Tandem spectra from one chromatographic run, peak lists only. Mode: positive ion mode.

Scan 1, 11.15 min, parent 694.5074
373.2412; 30% / 380.2485; 35% / 402.2625; 42% / 409.2682; 44% / 431.2806; 50% / 438.2857; 41% / 447.2918; 30% / 460.3038; 35% / 467.3106; 40% / 691.9739; 41% /
692.2178; 72% / 692.4660; 100% / 692.7107; 42% / 692.9600; 51%

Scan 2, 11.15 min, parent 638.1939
438.2859; 40% / 447.2756; 42% / 453.2896; 43% / 634.6681; 45% / 635.1778; 39% / 635.4114; 100% / 636.3973; 44% / 636.4371; 48%

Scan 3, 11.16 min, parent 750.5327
157.1250; 42% / 366.2350; 40% / 438.2859; 39% / 687.1368; 37% / 687.4770; 39% / 701.4805; 74% / 701.8135; 100% / 702.1471; 76% / 702.4914; 40% / 730.8238; 48% /
731.1565; 44% / 747.0042; 49% / 747.2646; 47% / 747.5049; 44%

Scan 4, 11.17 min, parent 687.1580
380.2492; 55% / 389.2546; 56% / 409.2721; 45% / 438.2924; 64% / 438.7912; 39% / 447.2966; 47% / 467.3102; 49% / 496.3308; 45% / 505.3377; 40% / 525.3554; 41% /
563.3804; 44% / 621.4216; 55% / 679.4625; 65% / 685.4568; 100%

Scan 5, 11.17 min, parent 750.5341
380.2510; 33% / 388.2492; 28% / 417.2666; 37% / 433.2809; 32% / 438.2863; 28% / 447.2939; 42% / 475.3068; 39% / 496.3354; 34% / 504.3302; 35% / 687.1375; 31% /
701.4841; 82% / 701.8127; 100% / 702.1565; 88% / 747.2665; 46%

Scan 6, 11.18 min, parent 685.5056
380.2505; 41% / 389.2545; 45% / 438.2903; 44% / 447.2945; 54% / 467.3138; 59% / 496.3297; 51% / 525.3524; 44% / 563.3787; 52% / 621.4190; 42% / 679.4610; 77% /
681.9590; 43% / 682.1312; 43% / 682.4644; 100% / 682.8010; 40%

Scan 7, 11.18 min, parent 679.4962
175.1368; 35% / 351.2275; 36% / 380.2478; 62% / 389.2542; 64% / 409.2690; 100% / 409.7717; 35% / 438.2922; 73% / 438.7919; 39% / 447.2946; 75% / 467.3133; 80% /
496.3333; 75% / 505.3383; 40% / 525.3560; 47% / 677.4586; 43%

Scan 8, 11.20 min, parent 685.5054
380.2460; 87% / 389.2534; 81% / 409.2700; 76% / 438.2923; 100% / 447.2963; 93% / 467.3099; 89% / 496.3324; 61% / 505.3371; 78% / 525.3499; 76% / 563.3774; 70% /
621.4194; 86% / 679.4603; 97% / 681.9500; 62% / 682.4647; 76%

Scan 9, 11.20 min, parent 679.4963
380.2508; 61% / 380.7507; 37% / 389.2545; 52% / 409.2696; 94% / 409.7700; 38% / 438.2918; 100% / 438.7912; 45% / 447.2914; 64% / 467.3104; 88% / 467.8098; 68% /
496.3303; 72% / 505.3340; 54% / 525.3551; 49% / 525.8531; 38%

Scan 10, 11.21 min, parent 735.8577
157.1288; 23% / 226.9553; 25% / 424.2728; 25% / 505.3341; 21% / 525.3541; 23% / 686.8068; 100% / 687.1390; 82% / 687.4714; 85% / 687.8016; 38% / 716.1577; 59% /
716.4879; 72% / 716.8222; 42% / 717.1547; 41% / 733.4785; 29%

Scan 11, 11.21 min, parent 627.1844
374.2281; 30% / 395.2413; 28% / 489.3206; 30% / 624.4489; 100% / 624.9514; 53% / 625.3454; 31%

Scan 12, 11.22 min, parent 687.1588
117.0947; 19% / 351.2273; 18% / 380.2498; 27% / 389.2510; 28% / 409.2681; 24% / 438.2906; 33% / 447.2947; 38% / 467.3124; 34% / 496.3307; 27% / 505.3331; 28% /
563.3732; 29% / 621.4211; 28% / 679.4593; 34% / 685.4562; 100%

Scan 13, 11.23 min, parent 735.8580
389.2533; 19% / 409.2690; 22% / 424.2746; 21% / 447.2930; 23% / 453.7872; 17% / 482.3184; 19% / 686.8066; 44% / 687.1415; 100% / 687.4695; 69% / 687.8047; 30% /
716.1517; 27% / 716.4917; 39% / 716.8247; 19% / 733.4957; 21%

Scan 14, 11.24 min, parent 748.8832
405.2474; 35% / 417.2674; 49% / 438.2902; 43% / 467.3138; 34% / 475.3007; 33% / 504.3266; 31% / 686.8094; 55% / 687.1381; 55% / 687.4741; 33% / 701.4811; 44% /
745.1705; 68% / 745.5009; 100% / 745.8351; 95% / 746.1748; 38%

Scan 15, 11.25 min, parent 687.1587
380.2483; 28% / 389.2509; 32% / 409.2690; 35% / 409.7715; 20% / 438.2891; 43% / 447.2943; 37% / 467.3089; 40% / 496.3316; 34% / 505.3345; 29% / 525.3500; 19% /
563.3748; 29% / 621.4179; 26% / 679.4611; 34% / 685.4573; 100%

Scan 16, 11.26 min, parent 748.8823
117.0941; 50% / 380.2470; 54% / 388.2443; 46% / 475.3056; 47% / 504.3310; 50% / 505.3341; 45% / 679.4639; 62% / 687.1372; 63% / 701.8185; 57% / 745.1690; 94% /
745.5053; 100% / 745.8370; 76% / 746.5046; 51% / 747.0152; 48%

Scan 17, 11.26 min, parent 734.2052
380.7545; 17% / 424.2767; 23% / 438.2918; 16% / 482.3157; 28% / 505.3368; 17% / 511.3373; 17% / 686.7998; 81% / 687.1405; 100% / 687.4703; 41% / 687.8026; 25% /
709.4752; 22% / 730.8287; 20% / 731.1665; 45% / 731.5056; 37%

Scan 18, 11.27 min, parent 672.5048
87.0488; 76% / 108.0888; 100% / 115.0786; 37% / 137.1101; 37% / 175.1377; 48% / 233.1757; 38% / 447.2942; 67% / 505.3310; 52% / 563.3795; 46% / 655.6965; 41% /
655.9440; 41% / 670.4434; 93% / 670.7069; 91% / 670.9615; 59%

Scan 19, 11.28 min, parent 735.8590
117.0948; 30% / 175.1350; 30% / 395.2510; 31% / 409.2649; 33% / 447.2917; 35% / 453.2951; 32% / 496.3301; 45% / 686.8052; 100% / 687.1359; 100% / 687.4711; 72% /
687.8078; 41% / 709.4752; 33% / 733.2314; 52% / 733.4900; 32%

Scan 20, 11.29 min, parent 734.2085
117.0952; 23% / 424.2704; 23% / 438.2894; 21% / 447.2917; 21% / 453.2924; 29% / 482.3133; 26% / 511.3340; 22% / 540.3560; 30% / 686.8026; 72% / 687.1393; 100% /
687.4774; 56% / 730.8255; 29% / 731.1618; 27% / 731.4933; 22%

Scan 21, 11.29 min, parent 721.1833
117.0928; 27% / 438.2913; 25% / 701.4774; 100% / 701.8141; 100% / 702.1486; 91% / 702.4865; 26% / 702.9814; 28% / 703.2289; 20% / 703.4836; 19% / 718.4742; 40% /
718.7246; 57% / 718.9805; 58% / 719.2242; 27% / 719.4808; 19%

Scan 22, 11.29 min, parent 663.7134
352.2121; 20% / 389.2527; 27% / 461.2866; 22% / 489.3318; 20% / 526.3460; 25% / 649.1844; 20% / 649.4404; 21% / 659.9291; 32% / 660.1935; 100% / 660.4403; 92% /
660.6815; 55% / 660.9456; 39% / 661.4287; 21% / 661.4757; 32%

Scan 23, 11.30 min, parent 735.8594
424.2729; 50% / 447.2927; 41% / 453.2913; 42% / 467.3068; 43% / 482.3165; 45% / 496.3283; 42% / 511.3366; 60% / 569.3751; 46% / 679.4569; 40% / 686.8011; 63% /
687.1321; 100% / 687.4746; 57% / 733.2371; 62% / 733.7339; 45%

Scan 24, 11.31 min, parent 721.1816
402.2614; 25% / 438.2916; 27% / 460.3025; 24% / 621.4158; 25% / 679.4559; 24% / 701.4772; 100% / 701.8106; 77% / 702.1423; 65% / 703.2349; 33% / 703.4666; 28% /
718.4734; 36% / 718.7250; 58% / 718.9752; 57% / 719.2279; 27%

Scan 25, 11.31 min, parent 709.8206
686.8032; 96% / 687.1372; 100% / 687.4715; 61% / 687.8064; 37% / 688.1420; 13% / 688.4736; 5% / 706.1490; 28% / 706.4823; 44% / 706.8171; 37% / 707.1514; 17% /
707.4744; 16% / 707.7150; 12% / 707.9719; 9% / 708.2209; 7%

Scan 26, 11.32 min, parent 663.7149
381.2296; 24% / 439.2723; 24% / 475.3081; 25% / 498.3199; 32% / 526.3344; 29% / 620.4100; 24% / 660.1871; 100% / 660.4388; 41% / 660.6943; 40% / 661.4063; 27%

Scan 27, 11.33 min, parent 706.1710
685.9555; 5% / 686.8019; 97% / 687.1360; 100% / 687.4725; 54% / 687.8072; 26% / 692.2161; 5% / 702.4813; 20% / 702.8113; 17% / 702.9774; 23% / 703.1376; 5% /
703.2238; 28% / 703.4725; 26% / 703.7214; 14% / 703.9749; 9%

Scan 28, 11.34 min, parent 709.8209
686.8016; 82% / 687.1359; 96% / 687.4694; 62% / 687.8052; 27% / 688.1397; 16% / 706.1474; 60% / 706.4839; 100% / 706.8192; 93% / 707.1522; 32% / 707.4775; 21% /
707.7197; 13% / 707.9689; 11% / 708.2169; 6%

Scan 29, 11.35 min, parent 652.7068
117.0951; 14% / 439.2765; 15% / 446.2881; 31% / 490.3076; 16% / 512.3273; 15% / 533.3447; 17% / 628.4095; 17% / 649.1822; 61% / 649.3018; 18% / 649.4266; 100% /
649.6801; 31% / 649.9161; 15% / 650.4498; 21% / 650.9634; 21%

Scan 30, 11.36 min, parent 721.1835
117.0930; 63% / 389.2513; 56% / 402.2627; 60% / 431.2791; 100% / 433.2737; 56% / 447.2916; 65% / 467.3107; 62% / 489.3174; 65% / 518.3431; 68% / 621.4133; 56% /
701.8102; 80% / 703.4678; 59% / 718.4802; 70% / 718.7332; 66%

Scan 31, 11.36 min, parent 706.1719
438.2902; 9% / 685.9599; 12% / 686.8024; 100% / 687.1366; 95% / 687.4700; 55% / 687.7988; 27% / 702.4784; 22% / 702.8102; 11% / 702.9742; 39% / 703.1497; 11% /
703.2239; 59% / 703.4758; 52% / 703.7226; 22% / 703.9720; 12%

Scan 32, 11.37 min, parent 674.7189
87.0475; 32% / 108.0890; 33% / 117.0950; 100% / 157.1245; 31% / 175.1345; 30% / 380.2435; 36% / 389.2485; 54% / 429.2851; 30% / 438.2993; 36% / 447.2861; 66% /
467.3078; 64% / 496.3286; 56% / 505.3403; 31% / 671.4505; 52%

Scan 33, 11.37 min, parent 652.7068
388.2383; 44% / 475.3099; 20% / 490.3082; 23% / 511.3341; 26% / 519.8290; 20% / 548.3584; 35% / 555.3608; 23% / 649.1811; 43% / 649.3889; 55% / 649.4383; 100% /
649.6711; 27% / 650.3599; 20% / 650.4315; 38% / 650.9007; 20%

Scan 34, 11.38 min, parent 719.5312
402.2581; 71% / 409.2682; 71% / 431.2808; 51% / 433.2782; 68% / 438.2882; 100% / 447.2903; 53% / 489.3217; 73% / 496.3303; 82% / 518.3401; 54% / 716.1486; 59% /
716.4836; 74% / 716.8159; 62% / 717.1549; 63% / 717.9735; 52%

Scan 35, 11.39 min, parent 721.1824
117.0955; 61% / 402.2624; 100% / 409.2716; 78% / 431.2783; 77% / 433.2776; 69% / 438.2841; 58% / 447.2946; 86% / 460.3033; 87% / 467.3087; 68% / 489.3226; 89% /
518.3414; 76% / 525.3572; 69% / 621.4117; 56% / 679.4640; 68%

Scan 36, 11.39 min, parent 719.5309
157.1246; 54% / 373.2409; 55% / 375.2378; 56% / 409.2682; 70% / 431.2803; 63% / 433.2802; 58% / 438.2900; 55% / 447.2929; 75% / 460.3047; 58% / 496.3358; 62% /
518.3544; 81% / 679.4593; 80% / 716.4937; 100% / 716.8241; 63%

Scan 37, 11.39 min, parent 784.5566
175.1373; 43% / 438.2776; 39% / 447.2886; 37% / 555.8613; 43% / 687.1395; 60% / 706.1461; 40% / 706.8296; 43% / 720.8323; 67% / 721.5016; 53% / 735.5045; 99% /
735.8416; 100% / 736.1710; 54% / 765.1909; 42% / 782.5229; 39%

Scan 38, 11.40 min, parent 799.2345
351.2130; 49% / 403.2512; 100% / 447.2946; 47% / 467.3077; 77% / 490.3138; 74% / 496.3447; 73% / 525.3558; 60% / 686.8083; 51% / 720.8245; 63% / 721.1585; 84% /
721.4987; 68% / 721.8325; 51% / 784.5278; 80% / 795.5566; 62%

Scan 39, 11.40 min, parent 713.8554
380.2454; 28% / 402.2625; 26% / 409.2704; 27% / 460.3035; 38% / 467.3112; 25% / 489.3212; 27% / 518.3503; 23% / 687.4746; 44% / 687.8092; 33% / 710.9747; 65% /
711.2289; 100% / 711.4762; 89% / 711.7240; 50% / 711.9756; 34%

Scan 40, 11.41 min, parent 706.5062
409.2703; 47% / 438.2951; 60% / 447.3013; 40% / 467.3167; 41% / 496.3336; 48% / 505.3447; 42% / 686.8102; 100% / 687.1418; 100% / 687.4752; 56% / 702.9788; 78% /
703.2305; 88% / 703.4830; 89% / 703.7344; 45% / 703.9893; 46%

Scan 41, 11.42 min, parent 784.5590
117.0949; 43% / 226.9563; 50% / 439.2859; 31% / 468.3063; 43% / 497.3313; 33% / 706.1691; 50% / 706.8281; 36% / 720.8384; 42% / 721.1676; 100% / 721.5079; 47% /
721.8324; 54% / 735.4976; 59% / 735.8405; 43% / 736.5135; 44%

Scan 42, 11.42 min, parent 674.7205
117.0990; 55% / 226.9556; 48% / 438.2964; 100% / 439.2865; 47% / 447.3052; 55% / 467.3129; 75% / 525.3480; 51% / 554.3826; 49% / 671.4467; 78% / 671.7942; 45%

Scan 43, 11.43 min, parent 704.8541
409.2694; 35% / 438.2929; 36% / 447.2984; 30% / 467.3109; 32% / 496.3362; 37% / 525.8589; 29% / 621.4204; 29% / 686.8091; 35% / 687.1474; 47% / 701.4780; 59% /
701.8214; 86% / 702.1535; 59% / 702.9774; 86% / 703.2335; 100%

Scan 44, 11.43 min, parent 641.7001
453.2887; 42% / 511.3334; 48% / 512.3418; 47% / 540.8713; 52% / 638.1793; 100% / 638.4245; 45% / 639.4277; 42%

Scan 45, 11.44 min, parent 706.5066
117.0960; 55% / 380.2513; 52% / 389.2544; 52% / 409.2713; 59% / 438.2944; 65% / 447.2989; 74% / 467.3152; 75% / 496.3373; 70% / 505.3428; 65% / 621.4236; 65% /
679.4608; 56% / 687.1417; 49% / 703.2291; 95% / 703.4830; 100%

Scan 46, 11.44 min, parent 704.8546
351.2302; 36% / 389.2566; 39% / 409.2720; 61% / 438.2931; 64% / 447.2986; 48% / 467.3136; 44% / 496.3388; 56% / 525.3553; 42% / 679.4661; 55% / 701.4874; 58% /
701.8184; 69% / 702.1542; 50% / 702.9781; 84% / 703.2332; 100%

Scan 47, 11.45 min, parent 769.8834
409.2731; 19% / 417.2626; 20% / 438.2905; 34% / 446.2840; 19% / 475.8146; 21% / 706.1590; 35% / 706.4980; 51% / 720.7762; 20% / 720.8309; 90% / 721.1652; 100% /
721.5011; 55% / 737.5020; 29% / 750.5107; 32% / 750.8566; 30%

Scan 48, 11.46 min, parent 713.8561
402.2599; 18% / 409.2708; 20% / 431.2843; 21% / 431.7886; 13% / 447.3022; 17% / 489.3277; 15% / 518.3459; 12% / 710.9802; 85% / 711.2307; 100% / 711.4785; 97% /
711.7329; 61% / 711.8162; 18% / 711.9775; 23% / 712.2313; 12%

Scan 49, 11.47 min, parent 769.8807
226.9579; 25% / 417.7715; 21% / 446.2912; 25% / 446.7885; 24% / 475.3108; 32% / 504.3303; 38% / 533.3654; 21% / 706.1532; 45% / 706.4904; 52% / 706.8288; 35% /
720.8350; 83% / 721.1674; 100% / 721.5000; 55% / 721.8443; 29%

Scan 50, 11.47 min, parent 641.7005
468.3145; 85% / 475.3144; 97% / 533.3523; 74% / 533.8561; 70% / 569.3793; 67% / 638.7731; 66% / 639.4017; 85% / 639.4639; 100%

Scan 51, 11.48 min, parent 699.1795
380.2512; 83% / 389.2525; 58% / 409.2715; 100% / 409.7751; 60% / 438.2929; 95% / 438.7974; 59% / 447.2943; 59% / 467.3147; 94% / 467.8172; 50% / 496.3363; 89% /
496.8383; 64% / 505.3328; 49% / 525.3577; 86% / 525.8584; 50%

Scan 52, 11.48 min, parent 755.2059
132.1059; 16% / 226.9569; 22% / 395.2587; 17% / 453.2997; 21% / 706.1561; 72% / 706.4960; 99% / 706.8248; 100% / 707.1534; 28% / 711.2335; 17% / 735.5116; 71% /
735.8433; 62% / 736.1724; 32% / 751.5154; 23% / 753.5257; 22%

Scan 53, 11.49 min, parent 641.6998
158.9588; 59% / 389.2505; 58% / 401.2615; 59% / 447.2882; 63% / 547.3646; 69% / 638.4336; 60% / 639.1826; 66% / 639.4127; 100%

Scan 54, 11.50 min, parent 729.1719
706.1567; 89% / 706.4924; 100% / 706.8250; 74% / 707.1608; 39% / 707.4924; 11% / 707.8239; 4% / 725.5059; 5% / 726.1626; 5%

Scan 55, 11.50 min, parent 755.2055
117.0945; 16% / 216.9244; 12% / 424.2796; 10% / 554.3757; 19% / 706.1558; 53% / 706.4907; 100% / 706.8203; 54% / 707.1560; 26% / 707.4941; 18% / 711.4733; 14% /
735.5031; 20% / 735.8455; 30% / 752.1810; 15% / 753.5150; 12%

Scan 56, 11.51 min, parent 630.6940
158.9662; 100% / 216.9338; 80% / 226.9607; 91% / 243.9409; 73% / 627.4165; 93% / 627.6743; 92%

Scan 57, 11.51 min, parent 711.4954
389.2497; 9% / 409.2677; 10% / 447.2959; 9% / 460.3088; 11% / 467.3171; 10% / 554.3741; 8% / 687.4731; 12% / 692.2260; 8% / 692.4781; 14% / 707.1652; 11% /
707.4908; 28% / 707.8297; 100% / 708.1614; 40% / 708.4974; 17%

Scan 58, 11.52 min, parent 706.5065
117.0954; 50% / 380.2502; 64% / 389.2532; 79% / 409.2729; 97% / 438.2934; 98% / 447.2976; 100% / 467.3149; 83% / 467.8179; 59% / 496.3318; 92% / 505.3393; 60% /
525.3560; 69% / 563.3821; 50% / 621.4224; 82% / 679.4641; 90%

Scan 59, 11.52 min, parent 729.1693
706.1564; 92% / 706.4907; 100% / 706.8253; 71% / 707.1614; 33% / 707.4959; 10% / 711.2337; 4% / 725.5047; 5%

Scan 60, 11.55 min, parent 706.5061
380.2501; 76% / 389.2554; 60% / 409.2716; 96% / 438.2937; 100% / 438.7943; 65% / 447.2959; 73% / 467.3136; 73% / 496.3347; 70% / 496.8376; 59% / 505.3388; 67% /
525.3550; 72% / 554.3779; 61% / 621.4236; 77% / 679.4642; 97%

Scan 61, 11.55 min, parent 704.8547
380.2499; 62% / 389.2558; 70% / 409.2730; 73% / 438.2917; 100% / 447.2985; 86% / 467.3134; 84% / 467.8150; 53% / 496.3351; 65% / 505.3375; 57% / 525.3539; 56% /
525.8557; 47% / 621.4233; 65% / 679.4667; 75% / 703.2320; 47%

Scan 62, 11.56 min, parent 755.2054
117.0956; 23% / 380.2494; 21% / 395.2534; 24% / 424.2764; 34% / 438.2892; 27% / 447.2997; 27% / 453.2977; 23% / 467.3170; 23% / 482.3224; 34% / 525.8552; 23% /
706.1543; 100% / 706.4929; 97% / 706.8262; 92% / 707.1626; 55%

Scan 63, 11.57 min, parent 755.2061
186.1276; 23% / 409.2696; 23% / 438.2965; 21% / 447.3005; 19% / 453.3006; 18% / 482.3171; 21% / 540.3619; 19% / 679.4659; 18% / 706.1575; 77% / 706.4891; 100% /
706.8268; 100% / 707.1600; 38% / 707.4895; 20% / 753.5375; 19%

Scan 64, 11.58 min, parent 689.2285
175.1395; 18% / 389.2533; 9% / 417.2670; 8% / 613.4065; 8% / 652.9470; 7% / 674.4580; 9% / 678.4654; 11% / 679.4734; 11% / 685.7203; 9% / 685.9673; 20% /
686.4666; 11% / 686.8104; 99% / 687.1425; 100% / 687.4772; 60%

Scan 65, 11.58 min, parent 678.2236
177.1136; 22% / 351.2370; 20% / 459.9620; 21% / 468.7995; 20% / 641.4283; 20% / 641.9337; 18% / 642.4335; 21% / 663.9490; 19% / 674.4478; 19% / 674.7039; 100% /
674.9600; 55% / 675.2029; 74% / 675.4643; 65% / 676.4693; 25%

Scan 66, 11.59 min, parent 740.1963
132.1050; 42% / 409.2730; 24% / 489.3249; 21% / 700.4782; 18% / 720.8320; 89% / 721.1723; 100% / 721.5068; 80% / 721.8340; 33% / 722.4825; 21% / 736.5079; 43% /
736.7448; 39% / 736.9987; 22% / 737.5010; 40% / 738.5092; 25%

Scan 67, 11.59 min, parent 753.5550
380.2512; 18% / 409.2766; 19% / 482.3214; 22% / 496.3370; 27% / 540.3601; 19% / 706.1552; 93% / 706.4929; 100% / 706.8243; 63% / 707.1595; 33% / 709.4706; 19% /
750.5119; 32% / 750.7623; 20% / 751.0243; 17% / 751.1860; 18%

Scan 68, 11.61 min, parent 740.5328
117.0943; 23% / 132.1052; 25% / 409.2704; 23% / 438.2952; 25% / 460.8137; 23% / 467.3086; 27% / 720.8310; 61% / 721.1665; 100% / 721.5033; 36% / 721.9758; 27% /
722.4998; 24% / 737.0002; 29% / 738.5129; 38% / 738.7702; 28%

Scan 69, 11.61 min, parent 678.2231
417.2707; 35% / 439.2820; 49% / 461.2988; 36% / 555.3865; 42% / 583.4019; 41% / 584.3953; 46% / 584.8940; 39% / 621.4179; 51% / 671.4554; 58% / 674.7018; 100% /
674.9528; 53% / 675.2038; 33% / 675.4679; 50%

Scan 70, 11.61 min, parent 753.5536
389.2544; 30% / 409.2736; 34% / 424.2765; 25% / 438.2937; 25% / 453.2929; 34% / 467.3219; 24% / 482.8277; 24% / 706.1530; 79% / 706.4951; 100% / 706.8226; 74% /
707.1503; 31% / 737.5085; 39% / 750.5189; 41% / 750.7615; 52%

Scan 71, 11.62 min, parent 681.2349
667.2060; 5% / 677.9586; 45% / 678.2103; 100% / 678.4583; 76% / 678.7101; 41% / 678.9605; 26% / 679.2096; 8% / 679.4601; 5%

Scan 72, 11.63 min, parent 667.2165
176.0714; 27% / 226.9557; 39% / 519.3441; 23% / 652.4474; 33% / 663.4417; 31% / 663.6943; 93% / 663.9520; 100% / 664.1951; 67% / 664.4416; 66% / 664.7103; 24% /
665.4550; 23%

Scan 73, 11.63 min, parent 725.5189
706.1571; 91% / 706.4898; 100% / 706.8256; 55% / 707.1617; 26% / 707.4957; 11% / 707.8294; 4% / 721.4954; 6% / 721.8331; 19% / 721.9880; 7% / 722.1731; 14% /
722.2390; 20% / 722.4835; 11% / 722.7425; 8%

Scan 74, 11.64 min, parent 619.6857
158.9727; 58% / 170.0340; 55% / 226.9523; 45% / 617.3776; 44% / 617.4344; 100%

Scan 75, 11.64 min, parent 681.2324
667.1992; 6% / 677.9578; 53% / 678.2089; 100% / 678.4587; 75% / 678.7114; 46% / 678.9603; 27% / 679.2135; 11% / 679.4636; 6%

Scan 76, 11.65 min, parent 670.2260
666.7142; 6% / 666.9511; 46% / 667.2015; 100% / 667.4517; 70% / 667.7046; 41% / 667.9541; 25% / 668.2017; 7%

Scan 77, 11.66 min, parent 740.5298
117.0950; 33% / 175.1385; 36% / 438.7895; 37% / 460.3072; 57% / 467.3103; 41% / 518.3425; 36% / 525.3630; 34% / 563.3831; 33% / 665.4431; 34% / 720.8388; 34% /
736.7490; 39% / 736.9964; 100% / 737.2509; 97% / 737.5025; 93%

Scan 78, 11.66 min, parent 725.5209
186.1293; 9% / 438.2975; 10% / 467.3153; 9% / 706.1561; 100% / 706.4921; 97% / 706.8253; 47% / 707.1599; 32% / 707.4965; 9% / 711.2294; 9% / 721.8299; 16% /
721.9897; 12% / 722.1604; 9% / 722.2368; 11% / 722.4839; 12%

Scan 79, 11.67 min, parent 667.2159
157.1295; 29% / 226.9561; 96% / 379.2462; 28% / 417.2704; 27% / 446.2914; 54% / 482.3161; 37% / 584.8788; 47% / 652.4290; 29% / 652.9376; 31% / 663.6981; 100% /
663.9531; 67% / 664.1992; 87% / 664.4462; 49% / 664.9474; 42%

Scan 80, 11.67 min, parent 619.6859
315.1926; 55% / 389.2517; 63% / 554.3915; 58% / 617.4409; 100%

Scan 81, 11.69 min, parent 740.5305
402.2581; 54% / 431.2827; 49% / 438.2904; 47% / 447.2929; 43% / 460.3060; 65% / 467.3109; 55% / 496.3359; 52% / 518.3510; 46% / 621.4208; 41% / 725.5057; 44% /
736.7485; 54% / 736.9989; 100% / 737.2501; 79% / 737.5120; 69%

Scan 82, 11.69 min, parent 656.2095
216.9250; 23% / 226.9561; 20% / 533.3588; 25% / 641.6815; 18% / 652.6906; 100% / 652.9415; 41% / 653.1937; 47% / 653.4382; 30%

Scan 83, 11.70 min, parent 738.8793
380.2489; 15% / 389.2597; 22% / 402.2678; 16% / 431.2879; 19% / 438.2915; 26% / 460.3064; 18% / 489.3278; 15% / 518.3475; 22% / 525.3541; 23% / 736.1804; 15% /
736.4955; 65% / 736.7484; 93% / 736.9988; 100% / 737.2450; 53%

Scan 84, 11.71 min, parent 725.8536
117.0952; 26% / 409.2718; 37% / 438.2935; 23% / 467.3191; 26% / 467.8158; 21% / 496.3366; 27% / 505.3408; 21% / 525.3572; 27% / 554.3774; 25% / 679.4618; 24% /
706.1570; 100% / 706.4937; 83% / 706.8269; 46% / 707.1558; 27%

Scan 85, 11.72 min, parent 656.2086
216.9272; 54% / 226.9560; 51% / 409.2798; 45% / 482.8197; 39% / 519.3257; 46% / 555.3763; 47% / 584.3965; 54% / 652.4338; 51% / 652.6951; 50% / 652.9424; 100% /
653.1801; 77% / 653.4437; 50% / 654.4680; 49%

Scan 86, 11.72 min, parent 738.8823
402.2620; 19% / 431.2875; 19% / 438.2940; 17% / 438.7986; 16% / 460.3052; 24% / 467.3146; 18% / 489.3245; 21% / 583.3959; 18% / 679.4673; 20% / 736.4966; 93% /
736.7491; 100% / 736.9189; 17% / 737.0003; 91% / 737.2462; 60%

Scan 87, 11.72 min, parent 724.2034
117.0950; 36% / 409.2680; 47% / 438.2910; 49% / 438.7957; 32% / 447.3001; 32% / 467.3131; 47% / 496.3365; 49% / 706.1518; 72% / 706.4853; 36% / 720.8300; 68% /
721.1631; 100% / 721.4963; 67% / 721.8318; 33% / 722.2421; 38%

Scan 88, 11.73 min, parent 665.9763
158.9690; 52% / 226.9532; 55% / 396.2618; 17% / 438.2940; 17% / 482.3264; 19% / 554.8859; 17% / 661.4742; 21% / 662.7943; 17% / 662.9484; 24% / 663.2909; 17% /
663.4410; 100% / 663.7015; 38% / 663.7740; 18% / 664.4486; 48%

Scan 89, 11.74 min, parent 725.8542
389.2582; 59% / 409.2744; 85% / 409.7739; 52% / 438.2953; 85% / 438.7911; 54% / 447.2987; 61% / 467.3145; 63% / 467.8153; 66% / 496.3326; 68% / 525.3589; 69% /
554.3792; 53% / 679.4653; 79% / 706.1580; 98% / 706.4901; 100%

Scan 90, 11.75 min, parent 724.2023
389.2540; 46% / 409.2669; 52% / 409.7784; 43% / 438.2885; 54% / 447.3004; 78% / 467.3120; 79% / 496.3306; 66% / 496.8381; 39% / 505.3331; 45% / 563.3749; 39% /
679.4663; 51% / 721.1714; 100% / 721.5019; 42% / 722.2390; 42%

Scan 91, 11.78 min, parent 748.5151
725.5045; 89% / 725.8378; 100% / 726.1743; 64% / 726.5060; 36% / 726.8427; 13% / 727.1734; 5%

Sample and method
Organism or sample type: Mus musculus
MS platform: impact
Time: day 49 post-infection
Method: LC-MS C18 positive ESI, maXis Impact
Health: healthy
Material: feces
Treatment: uninfected control
Latitude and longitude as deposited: 32.84 N, 117.26 W
Infection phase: post
Extract: 50% methanol
Tags: Chagas, fecal, Trypanosoma cruzi
